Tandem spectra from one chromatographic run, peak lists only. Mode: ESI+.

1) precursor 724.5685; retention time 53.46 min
250.114 5; 255.741 5; 304.016 5; 348.872 5; 450.247 5; 489.819 6; 505.105 11; 506.107 32; 523.114 35; 524.117 100; 527.873 5; 553.363 5; 563.555 6; 616.173 25; 679.401 6

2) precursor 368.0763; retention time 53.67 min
210.149 2; 337.212 33; 350.066 56; 351.069 100

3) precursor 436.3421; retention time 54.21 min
182.154 2; 209.165 20; 210.149 19; 210.168 7; 211.152 5; 226.191 51; 227.195 16; 228.159 4; 309.254 3; 326.281 2; 335.244 5; 336.228 100; 337.232 58; 417.322 29; 418.325 26; 436.337 10

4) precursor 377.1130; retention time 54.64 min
303.039 2; 321.051 10; 331.071 17; 349.082 100; 377.113 52

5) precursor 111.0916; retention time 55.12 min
61.622 76; 61.706 97; 74.790 66; 75.828 82; 77.275 96; 77.947 83; 82.581 69; 83.468 79; 86.804 94; 89.629 85; 97.442 100; 97.872 83; 100.183 76; 100.404 65; 100.553 82; 105.178 79; 108.251 67

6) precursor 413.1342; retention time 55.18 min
137.162 2; 138.991 2; 139.965 2; 208.185 3; 212.182 3; 219.038 2; 222.955 3; 249.112 6; 274.088 3; 314.700 3; 325.716 2; 337.212 7; 368.076 14; 369.080 100; 369.125 5; 369.175 3; 369.238 19; 382.234 15; 386.071 2; 395.065 3; 396.069 36; 396.126 20; 397.073 8

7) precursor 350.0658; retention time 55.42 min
304.024 17; 322.034 100; 323.038 5; 350.066 51

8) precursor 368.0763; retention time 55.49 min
337.212 14; 350.066 55; 351.069 100

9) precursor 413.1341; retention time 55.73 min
111.913 3; 115.873 3; 160.101 4; 186.209 3; 191.817 3; 204.157 4; 305.102 3; 335.150 3; 341.180 3; 347.798 3; 354.846 4; 368.076 19; 369.080 100; 386.086 7; 395.065 8; 396.070 100; 396.128 28; 397.071 4; 404.291 4

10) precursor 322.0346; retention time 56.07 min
303.040 15; 304.024 100; 322.035 23

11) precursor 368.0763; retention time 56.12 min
337.212 19; 350.066 48; 351.069 100

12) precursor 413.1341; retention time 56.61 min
109.943 2; 122.132 3; 158.148 3; 227.782 3; 249.112 4; 299.785 3; 310.139 2; 349.110 3; 368.076 10; 369.080 100; 369.126 4; 369.169 3; 396.070 26; 396.128 16; 396.421 4; 404.279 3

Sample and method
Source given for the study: environmental samples
Acquired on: LTQ Orbitrap Velos Pro
Material: stream water
Setting: Alex Branch stream
Time: day 28
Health: hydraulic fracturing impacted
Treatment: DBNPA biocide
Microcosm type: biotic
Dataset: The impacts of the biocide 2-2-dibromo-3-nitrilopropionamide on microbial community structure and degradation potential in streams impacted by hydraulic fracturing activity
